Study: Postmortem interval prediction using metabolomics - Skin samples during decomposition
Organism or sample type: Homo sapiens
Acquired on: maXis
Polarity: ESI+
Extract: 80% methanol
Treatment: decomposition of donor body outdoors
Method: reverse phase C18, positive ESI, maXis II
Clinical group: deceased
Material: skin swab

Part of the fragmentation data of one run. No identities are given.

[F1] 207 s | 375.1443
133.032 (12), 149.060 (36), 155.046 (15), 155.062 (13), 157.080 (16), 183.061 (15), 201.067 (100), 273.116 (12), 282.083 (13), 339.198 (13), 358.261 (14), 373.151 (16), 373.202 (32), 373.232 (16)

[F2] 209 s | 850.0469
155.088 (8), 161.035 (9), 175.988 (12), 181.050 (8), 195.094 (9), 245.156 (17), 247.925 (11), 425.244 (8), 675.985 (11), 807.791 (8), 807.916 (22), 807.995 (100), 809.012 (29), 850.053 (36)

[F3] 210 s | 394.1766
118.084 (6), 123.083 (6), 181.072 (8), 199.086 (6), 209.063 (14), 210.077 (10), 227.076 (25), 245.028 (7), 245.093 (100), 246.095 (21), 285.069 (7), 291.122 (6), 377.189 (6), 394.180 (38)

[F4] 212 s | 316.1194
105.035 (13), 107.047 (5), 111.086 (5), 149.005 (3), 149.060 (100), 150.051 (7), 151.022 (4), 163.029 (3), 215.084 (4), 253.161 (4), 271.144 (4), 278.130 (4), 297.183 (5), 314.196 (5)

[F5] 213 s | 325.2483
107.087 (14), 125.059 (14), 138.121 (11), 171.078 (11), 177.092 (12), 183.116 (13), 207.141 (16), 225.167 (16), 290.238 (11), 304.987 (12), 307.225 (22), 308.254 (27), 323.238 (12), 325.245 (100)

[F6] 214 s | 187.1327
122.089 (22), 123.112 (16), 127.094 (21), 128.936 (27), 133.091 (24), 163.096 (16), 164.116 (18), 168.129 (25), 181.034 (25), 181.123 (29), 187.130 (100)

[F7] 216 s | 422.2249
171.136 (40), 177.112 (52), 179.104 (34), 181.089 (38), 183.103 (41), 201.063 (78), 212.096 (35), 233.068 (40), 237.134 (35), 237.156 (35), 276.175 (36), 405.224 (37), 420.197 (42), 422.224 (100)

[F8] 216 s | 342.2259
88.020 (8), 91.048 (10), 105.032 (19), 143.073 (8), 161.137 (11), 163.076 (100), 164.076 (12), 181.053 (11), 198.140 (16), 210.107 (8), 254.110 (9), 293.211 (10), 296.142 (9), 298.191 (13)

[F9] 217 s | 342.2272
105.034 (13), 146.070 (6), 163.072 (67), 164.068 (7), 179.067 (8), 180.144 (7), 198.131 (8), 198.149 (24), 210.116 (10), 230.138 (6), 325.275 (7), 326.234 (12), 340.208 (9), 342.229 (100)

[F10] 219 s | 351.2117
83.046 (21), 126.130 (20), 183.086 (22), 201.072 (49), 203.111 (20), 279.149 (21), 307.241 (23), 333.146 (22), 333.253 (38), 349.107 (24), 349.172 (55), 349.214 (26), 349.239 (56), 351.213 (100)

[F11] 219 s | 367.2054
117.096 (8), 139.073 (8), 179.102 (10), 184.096 (15), 189.127 (8), 196.091 (8), 197.089 (8), 199.148 (8), 222.122 (9), 307.155 (8), 332.224 (9), 365.136 (100), 365.240 (17), 367.206 (38)

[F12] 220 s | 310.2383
93.074 (38), 121.106 (37), 163.114 (37), 222.107 (38), 257.148 (41), 266.131 (36), 273.160 (42), 275.212 (52), 276.209 (57), 290.211 (54), 292.218 (100), 293.142 (38), 293.211 (90), 294.224 (37)

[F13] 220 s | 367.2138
125.061 (8), 153.050 (9), 163.093 (9), 175.122 (10), 183.101 (22), 187.107 (11), 225.098 (9), 239.111 (9), 241.109 (9), 315.196 (10), 343.138 (9), 365.056 (15), 365.141 (100), 365.194 (40)

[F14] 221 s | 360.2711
81.071 (34), 85.031 (31), 143.101 (55), 154.058 (29), 155.101 (25), 163.076 (100), 164.081 (34), 209.157 (25), 219.136 (28), 246.176 (31), 258.151 (42), 289.194 (29), 341.197 (26), 358.187 (28)

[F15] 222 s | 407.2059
91.058 (46), 92.029 (34), 183.115 (38), 201.012 (37), 207.055 (55), 227.116 (35), 251.123 (100), 252.127 (37), 292.107 (47), 349.150 (35), 371.153 (43), 390.234 (61), 392.239 (37), 405.183 (57)

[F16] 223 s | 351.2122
97.105 (8), 163.112 (6), 183.095 (9), 195.099 (8), 201.058 (11), 202.077 (7), 291.087 (6), 291.128 (7), 335.229 (6), 349.107 (6), 349.158 (11), 349.183 (16), 349.225 (6), 351.213 (100)

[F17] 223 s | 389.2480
100.112 (85), 137.067 (78), 149.025 (77), 154.067 (98), 162.043 (76), 177.045 (77), 180.099 (76), 200.106 (83), 219.071 (100), 237.075 (82), 275.202 (74), 315.120 (80), 329.159 (85), 337.105 (94)

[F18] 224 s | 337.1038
97.103 (3), 105.071 (3), 157.099 (3), 159.121 (3), 161.113 (3), 178.149 (4), 179.144 (4), 273.141 (3), 297.126 (3), 303.189 (3), 319.226 (4), 321.209 (3), 335.187 (9), 337.103 (100)

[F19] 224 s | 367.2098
127.078 (4), 167.113 (4), 175.128 (4), 194.199 (6), 195.068 (11), 195.099 (100), 196.112 (5), 271.120 (4), 285.122 (4), 291.124 (4), 349.198 (7), 365.134 (42), 365.204 (7), 365.230 (7)

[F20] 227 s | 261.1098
99.038 (90), 101.060 (55), 106.043 (81), 125.131 (66), 129.055 (84), 140.103 (62), 197.155 (96), 206.160 (40), 207.184 (47), 219.056 (100), 223.092 (70), 225.152 (68), 232.064 (62), 243.142 (100)

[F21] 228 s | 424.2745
91.021 (15), 109.069 (18), 114.066 (100), 231.113 (13), 237.156 (14), 278.221 (20), 284.117 (15), 285.087 (21), 293.204 (15), 296.301 (13), 311.220 (16), 353.220 (14), 405.010 (15), 422.216 (25)

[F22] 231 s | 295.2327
83.054 (13), 99.083 (18), 111.081 (17), 122.099 (13), 135.043 (13), 149.068 (16), 163.116 (13), 209.117 (87), 277.176 (20), 277.229 (37), 278.212 (23), 279.240 (13), 293.220 (13), 295.234 (100)

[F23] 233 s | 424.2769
114.064 (100), 115.050 (30), 123.035 (28), 133.087 (36), 143.128 (28), 163.072 (56), 167.060 (30), 179.102 (30), 231.120 (29), 237.157 (41), 277.094 (34), 403.209 (28), 421.230 (35), 424.278 (55)

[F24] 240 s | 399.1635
109.103 (31), 130.055 (38), 149.023 (28), 149.061 (100), 169.118 (28), 189.079 (32), 193.085 (30), 205.181 (26), 208.129 (27), 209.110 (43), 230.146 (31), 243.166 (27), 293.100 (43), 397.269 (30)

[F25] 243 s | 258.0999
105.034 (46), 106.036 (26), 160.989 (22), 163.074 (100), 163.145 (13), 164.077 (44), 165.084 (15), 181.159 (23), 197.013 (22), 215.017 (61), 223.169 (13), 240.108 (13), 240.142 (17), 241.170 (14)

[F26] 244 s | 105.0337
105.010 (15), 105.034 (100)

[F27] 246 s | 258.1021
105.034 (37), 107.094 (40), 161.135 (33), 163.081 (29), 164.084 (89), 181.160 (35), 191.058 (37), 197.010 (86), 197.078 (31), 215.022 (100), 216.021 (28), 240.115 (88), 240.145 (33), 240.174 (66)

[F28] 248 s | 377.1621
105.036 (12), 119.085 (12), 123.089 (11), 160.987 (15), 179.002 (25), 197.000 (10), 197.015 (14), 213.093 (9), 215.026 (18), 258.099 (100), 295.086 (32), 311.225 (9), 313.091 (18), 359.215 (12)

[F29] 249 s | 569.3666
105.034 (8), 117.093 (16), 163.075 (77), 164.080 (12), 173.110 (2), 185.116 (2), 195.134 (5), 213.145 (10), 239.127 (100), 240.132 (17), 277.210 (3), 295.225 (4), 328.239 (2), 433.251 (3)

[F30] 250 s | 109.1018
109.097 (100), 109.245 (3)

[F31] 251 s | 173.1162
90.873 (11), 109.103 (95), 113.099 (10), 114.108 (21), 137.086 (13), 155.053 (18), 173.113 (100)

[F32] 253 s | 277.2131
91.051 (60), 119.090 (36), 121.103 (45), 152.061 (43), 157.072 (35), 168.138 (38), 179.021 (35), 179.080 (34), 201.137 (34), 205.082 (33), 233.132 (100), 257.203 (42), 275.091 (49), 277.211 (84)

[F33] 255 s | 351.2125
105.038 (6), 108.084 (7), 167.100 (6), 176.144 (6), 193.130 (6), 203.143 (6), 221.122 (6), 315.193 (8), 333.208 (8), 333.247 (7), 335.208 (9), 349.173 (14), 349.220 (6), 351.212 (100)

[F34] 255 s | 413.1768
115.034 (15), 149.058 (100), 150.069 (23), 151.066 (16), 159.065 (17), 167.112 (23), 193.086 (50), 203.092 (37), 235.131 (24), 247.116 (17), 307.110 (44), 395.221 (18), 411.262 (17), 411.299 (20)

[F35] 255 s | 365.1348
84.082 (6), 97.020 (6), 98.060 (6), 167.071 (11), 183.063 (7), 183.105 (7), 193.116 (6), 223.099 (6), 319.221 (7), 346.210 (7), 348.168 (7), 363.216 (8), 363.267 (8), 365.135 (100)

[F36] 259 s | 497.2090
117.056 (5), 163.117 (7), 186.111 (7), 259.093 (36), 261.110 (100), 262.114 (17), 351.219 (7), 434.183 (6), 437.182 (6), 438.187 (7), 480.309 (5), 494.328 (8), 495.331 (12), 497.210 (16)

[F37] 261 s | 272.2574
81.076 (65), 91.052 (60), 105.037 (44), 155.105 (81), 177.165 (100), 181.125 (48), 183.106 (41), 193.149 (24), 197.137 (68), 227.063 (41), 237.146 (37), 253.046 (36), 255.159 (44), 255.198 (48)

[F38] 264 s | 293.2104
95.084 (15), 99.040 (12), 126.087 (12), 167.110 (11), 170.118 (18), 191.097 (11), 195.102 (16), 271.055 (12), 275.206 (16), 276.204 (15), 277.220 (37), 288.120 (13), 291.201 (15), 293.207 (100)

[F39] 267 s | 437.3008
119.086 (3), 123.051 (5), 141.065 (10), 142.062 (4), 143.109 (3), 171.090 (3), 197.078 (4), 259.195 (3), 316.192 (3), 419.288 (9), 435.171 (3), 435.187 (4), 435.266 (8), 437.298 (100)

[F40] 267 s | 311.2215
109.065 (25), 111.081 (32), 127.078 (28), 151.113 (26), 172.048 (26), 237.134 (23), 273.197 (21), 275.178 (46), 275.204 (56), 276.216 (20), 293.217 (100), 294.215 (39), 295.182 (31), 295.237 (24)

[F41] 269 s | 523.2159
193.204 (38), 201.126 (60), 223.124 (36), 230.079 (37), 239.112 (42), 289.133 (43), 321.927 (38), 343.119 (56), 344.141 (44), 403.168 (100), 463.190 (96), 505.285 (42), 520.275 (37), 521.327 (72)

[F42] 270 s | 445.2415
83.049 (53), 132.100 (49), 157.026 (45), 178.106 (42), 189.122 (44), 227.116 (79), 229.059 (41), 233.073 (100), 258.144 (45), 276.195 (64), 293.098 (99), 427.218 (42), 429.251 (42), 445.238 (98)

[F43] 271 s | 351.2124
84.046 (14), 101.059 (15), 157.102 (13), 205.123 (14), 217.094 (13), 223.167 (14), 236.184 (15), 239.134 (11), 281.171 (13), 289.179 (15), 307.180 (12), 333.199 (12), 349.197 (62), 351.208 (100)

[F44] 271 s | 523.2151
95.054 (16), 155.078 (13), 226.119 (12), 293.226 (14), 463.164 (14), 485.168 (12), 487.166 (13), 520.249 (13), 520.281 (13), 520.322 (18), 521.270 (23), 521.300 (15), 521.343 (22), 523.208 (100)

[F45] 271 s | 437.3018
93.067 (3), 97.104 (3), 123.020 (3), 123.055 (7), 141.065 (7), 142.066 (3), 163.115 (3), 221.188 (5), 249.138 (3), 250.136 (5), 420.246 (4), 435.189 (5), 435.263 (26), 437.299 (100)

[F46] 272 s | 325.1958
100.080 (26), 179.072 (39), 180.079 (21), 251.200 (27), 273.151 (20), 289.169 (23), 291.173 (46), 297.256 (21), 305.171 (21), 305.210 (23), 306.204 (30), 323.229 (22), 323.261 (29), 325.196 (100)

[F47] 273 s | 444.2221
143.103 (24), 163.074 (56), 175.077 (29), 196.053 (22), 203.130 (27), 217.144 (25), 221.099 (27), 233.073 (100), 267.163 (23), 283.164 (28), 302.173 (32), 352.159 (24), 428.256 (24), 429.241 (30)

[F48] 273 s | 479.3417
163.074 (29), 170.085 (15), 219.145 (19), 292.154 (28), 302.087 (16), 391.257 (18), 445.344 (17), 461.330 (100), 462.284 (16), 462.344 (15), 463.349 (17), 477.246 (16), 477.287 (27), 479.349 (51)

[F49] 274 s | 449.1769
140.119 (17), 147.082 (13), 149.029 (17), 193.076 (15), 227.107 (17), 227.129 (47), 241.143 (27), 245.144 (17), 259.149 (23), 411.235 (35), 429.207 (23), 429.251 (52), 447.276 (32), 449.180 (100)

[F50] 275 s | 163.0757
104.992 (30), 105.038 (100), 106.035 (23)

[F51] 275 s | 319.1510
93.069 (12), 120.081 (24), 139.116 (11), 149.060 (12), 163.068 (14), 166.086 (18), 172.157 (17), 221.121 (14), 235.165 (15), 280.960 (13), 300.181 (13), 301.159 (14), 311.119 (18), 319.150 (100)

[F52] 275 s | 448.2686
89.059 (16), 149.026 (41), 149.059 (100), 150.057 (10), 167.043 (5), 193.052 (6), 193.086 (43), 194.084 (9), 237.075 (17), 238.083 (7), 281.098 (9), 341.097 (10), 429.247 (8), 446.327 (5)

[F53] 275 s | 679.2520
105.074 (25), 153.091 (19), 243.135 (15), 251.077 (16), 297.159 (18), 312.053 (15), 337.099 (28), 338.109 (15), 351.171 (17), 365.142 (100), 366.116 (36), 381.214 (24), 387.211 (19), 677.352 (25)

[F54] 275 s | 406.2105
80.025 (42), 114.067 (86), 123.118 (46), 129.035 (41), 165.130 (39), 193.160 (39), 239.180 (37), 248.177 (43), 257.109 (40), 277.207 (45), 306.185 (44), 386.263 (46), 389.224 (66), 389.313 (100)

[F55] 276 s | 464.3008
149.023 (25), 149.058 (36), 168.064 (39), 169.072 (49), 170.078 (74), 193.089 (28), 237.074 (46), 292.182 (24), 341.101 (51), 432.271 (100), 433.283 (54), 462.301 (24), 462.319 (22), 464.305 (55)

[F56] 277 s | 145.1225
89.063 (30), 97.106 (13), 101.063 (12), 103.074 (19), 103.990 (11), 105.034 (9), 108.093 (11), 111.084 (11), 127.046 (10), 127.114 (2), 145.120 (100)

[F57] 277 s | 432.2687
177.081 (73), 189.107 (73), 191.140 (67), 193.155 (70), 235.057 (65), 239.118 (65), 246.108 (70), 246.173 (75), 253.123 (70), 283.122 (65), 301.133 (66), 313.180 (66), 319.170 (85), 432.266 (100)

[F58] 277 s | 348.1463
109.099 (6), 149.061 (30), 150.040 (5), 150.071 (6), 165.054 (100), 166.043 (5), 171.057 (6), 193.133 (5), 220.029 (5), 225.080 (5), 249.069 (5), 277.162 (5), 296.171 (5), 346.262 (5)

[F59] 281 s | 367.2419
95.050 (10), 145.065 (12), 161.111 (10), 161.137 (10), 163.148 (11), 249.110 (15), 276.213 (10), 307.210 (11), 349.134 (10), 349.241 (17), 365.074 (14), 365.140 (100), 365.234 (10), 367.244 (44)

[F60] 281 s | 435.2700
139.051 (9), 215.050 (12), 231.090 (11), 237.131 (9), 259.221 (8), 261.140 (9), 269.185 (9), 286.080 (9), 319.151 (10), 341.196 (9), 415.236 (14), 433.218 (13), 433.267 (28), 435.271 (100)

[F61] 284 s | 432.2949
165.086 (45), 189.113 (40), 227.117 (49), 239.175 (37), 243.132 (44), 248.209 (100), 275.191 (37), 353.251 (38), 384.250 (41), 413.250 (55), 414.274 (52), 415.190 (39), 416.282 (46), 429.327 (40)

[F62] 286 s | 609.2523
123.090 (12), 267.156 (18), 287.163 (14), 300.289 (43), 337.108 (22), 365.111 (26), 365.134 (22), 366.151 (15), 489.215 (21), 549.218 (27), 550.225 (10), 607.378 (14), 607.406 (14), 609.258 (100)

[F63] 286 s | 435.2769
110.107 (11), 111.089 (9), 125.098 (9), 127.110 (11), 176.043 (10), 209.079 (12), 245.132 (10), 267.108 (11), 386.260 (10), 416.311 (11), 432.289 (14), 433.196 (11), 433.275 (37), 435.282 (100)

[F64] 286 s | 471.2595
182.062 (11), 233.078 (34), 241.083 (11), 245.120 (12), 261.110 (100), 262.115 (14), 453.272 (13), 453.290 (13), 468.337 (19), 468.379 (13), 469.156 (12), 469.260 (14), 469.313 (24), 469.354 (17)

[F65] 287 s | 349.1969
181.057 (56), 181.079 (61), 231.102 (65), 233.120 (76), 234.090 (75), 257.040 (69), 261.188 (56), 273.124 (66), 277.209 (56), 315.144 (56), 316.182 (57), 332.181 (73), 333.205 (100), 347.269 (64)

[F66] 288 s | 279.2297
91.056 (15), 95.079 (16), 112.124 (16), 149.012 (14), 161.085 (13), 161.128 (87), 162.139 (17), 169.131 (14), 180.922 (15), 183.145 (21), 195.131 (23), 260.188 (15), 277.226 (14), 279.226 (100)

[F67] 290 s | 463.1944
123.044 (9), 153.120 (9), 163.106 (6), 243.087 (14), 261.119 (6), 341.167 (6), 348.278 (6), 405.307 (6), 432.271 (7), 443.280 (10), 460.274 (9), 461.245 (10), 461.307 (10), 463.194 (100)

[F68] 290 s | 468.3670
101.061 (6), 159.118 (4), 163.069 (4), 170.076 (4), 172.130 (11), 217.154 (4), 249.175 (4), 261.088 (4), 261.116 (9), 269.109 (3), 269.139 (4), 312.219 (19), 453.317 (3), 468.367 (100)

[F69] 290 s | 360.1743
95.049 (14), 109.101 (13), 153.089 (14), 163.071 (100), 164.077 (22), 171.097 (14), 181.156 (15), 189.106 (29), 221.127 (14), 225.113 (20), 226.217 (29), 237.169 (13), 340.169 (14), 343.212 (18)

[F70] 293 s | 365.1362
83.046 (6), 95.049 (5), 98.975 (5), 148.112 (5), 154.125 (4), 177.095 (8), 201.124 (5), 218.158 (5), 220.115 (4), 233.075 (5), 241.119 (5), 249.158 (6), 279.138 (5), 365.131 (100)

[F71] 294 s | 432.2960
136.058 (24), 136.117 (6), 137.045 (6), 161.083 (6), 169.080 (6), 211.100 (7), 233.064 (7), 251.231 (7), 297.187 (7), 315.206 (8), 323.224 (7), 429.189 (6), 430.327 (9), 432.292 (100)

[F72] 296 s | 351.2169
93.063 (10), 125.098 (13), 128.138 (11), 151.107 (11), 177.095 (11), 210.146 (11), 219.183 (11), 259.203 (11), 275.195 (10), 331.223 (13), 335.220 (12), 335.260 (12), 349.202 (15), 351.212 (100)

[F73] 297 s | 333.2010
95.061 (6), 121.098 (9), 148.977 (8), 149.024 (5), 149.059 (50), 150.064 (13), 164.104 (6), 197.120 (5), 231.139 (6), 280.236 (12), 314.249 (7), 315.111 (5), 315.237 (6), 333.199 (100)

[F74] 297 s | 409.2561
105.034 (28), 114.122 (32), 140.100 (30), 184.126 (29), 213.163 (30), 223.134 (28), 232.175 (26), 238.193 (36), 321.240 (28), 323.188 (26), 351.180 (29), 407.242 (25), 407.312 (30), 409.251 (100)

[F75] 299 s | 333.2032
104.080 (10), 149.060 (100), 165.054 (9), 174.054 (8), 189.112 (18), 223.222 (10), 262.221 (13), 273.143 (9), 279.237 (9), 297.171 (11), 297.239 (8), 315.216 (9), 317.124 (8), 333.200 (50)

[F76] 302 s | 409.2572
99.079 (48), 107.073 (48), 112.070 (52), 123.040 (46), 151.114 (56), 195.123 (49), 261.075 (49), 261.110 (51), 263.072 (48), 265.060 (53), 267.072 (48), 295.221 (47), 394.280 (48), 407.263 (100)

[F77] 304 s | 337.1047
107.096 (2), 121.054 (2), 121.065 (2), 158.080 (2), 168.095 (2), 199.034 (2), 211.130 (2), 273.090 (2), 293.207 (4), 299.201 (3), 317.207 (2), 335.154 (2), 335.215 (46), 337.100 (100)

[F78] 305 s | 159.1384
89.059 (25), 99.083 (12), 102.907 (4), 103.074 (31), 111.121 (11), 115.066 (14), 117.058 (11), 117.080 (25), 125.095 (24), 159.140 (100)

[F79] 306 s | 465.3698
99.052 (8), 167.107 (9), 182.076 (8), 277.139 (10), 300.161 (9), 307.139 (9), 407.204 (8), 447.288 (10), 447.365 (14), 450.314 (12), 459.202 (9), 463.293 (18), 463.348 (20), 465.366 (100)

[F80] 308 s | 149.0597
105.034 (26), 149.062 (100)

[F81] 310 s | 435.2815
93.076 (3), 121.043 (8), 122.044 (3), 139.048 (6), 163.054 (3), 163.075 (6), 163.137 (3), 415.367 (3), 417.179 (4), 417.212 (9), 417.270 (29), 417.332 (4), 418.267 (8), 435.283 (100)

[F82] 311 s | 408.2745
95.080 (20), 102.063 (23), 130.035 (41), 130.049 (51), 132.104 (100), 148.057 (60), 161.138 (22), 187.135 (23), 243.203 (32), 261.218 (42), 265.151 (22), 279.227 (62), 389.243 (29), 391.254 (27)

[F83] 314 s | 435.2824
101.065 (25), 121.044 (25), 193.070 (26), 231.112 (24), 264.168 (30), 279.236 (24), 309.120 (27), 315.167 (40), 367.166 (24), 382.154 (26), 415.276 (26), 417.284 (41), 419.261 (29), 435.282 (100)

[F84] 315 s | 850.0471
228.901 (4), 245.935 (5), 431.949 (5), 451.954 (6), 563.944 (7), 655.962 (4), 675.932 (8), 675.981 (12), 787.360 (4), 807.810 (5), 808.002 (100), 808.930 (6), 809.006 (18), 850.051 (45)

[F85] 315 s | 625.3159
171.080 (16), 173.118 (61), 193.155 (23), 195.137 (17), 213.142 (20), 261.205 (15), 277.209 (56), 279.228 (39), 291.192 (28), 295.223 (93), 389.185 (18), 437.204 (18), 622.000 (43), 625.312 (100)

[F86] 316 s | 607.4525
95.087 (5), 159.115 (5), 177.125 (5), 179.141 (5), 195.138 (16), 213.149 (9), 259.206 (5), 277.214 (68), 278.217 (11), 279.221 (4), 295.225 (100), 296.230 (20), 297.235 (5), 489.358 (10)

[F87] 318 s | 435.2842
105.033 (86), 109.029 (74), 136.047 (75), 163.086 (71), 191.138 (78), 226.146 (86), 259.142 (70), 265.146 (80), 291.126 (68), 294.284 (71), 307.178 (71), 341.129 (67), 417.254 (90), 417.287 (100)

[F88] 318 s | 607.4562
151.047 (27), 153.090 (27), 173.098 (29), 191.138 (32), 195.136 (53), 277.212 (61), 279.232 (100), 295.228 (76), 296.237 (36), 297.253 (40), 365.123 (33), 366.150 (33), 367.207 (30), 605.352 (51)

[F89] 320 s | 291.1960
99.059 (14), 107.076 (13), 120.082 (13), 138.134 (13), 148.112 (22), 149.099 (14), 185.139 (16), 193.106 (16), 207.138 (20), 209.050 (13), 245.187 (20), 273.195 (17), 274.191 (14), 291.194 (100)

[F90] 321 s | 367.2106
105.036 (11), 149.025 (10), 189.111 (10), 235.189 (11), 244.094 (9), 253.158 (11), 277.222 (9), 289.167 (10), 304.231 (14), 329.232 (10), 365.062 (19), 365.136 (100), 365.182 (12), 365.217 (30)

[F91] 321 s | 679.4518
271.058 (6), 335.219 (33), 336.217 (7), 337.102 (9), 363.117 (8), 365.049 (7), 365.135 (100), 365.186 (15), 365.230 (14), 366.135 (28), 367.210 (80), 368.209 (12), 385.174 (6), 679.456 (35)
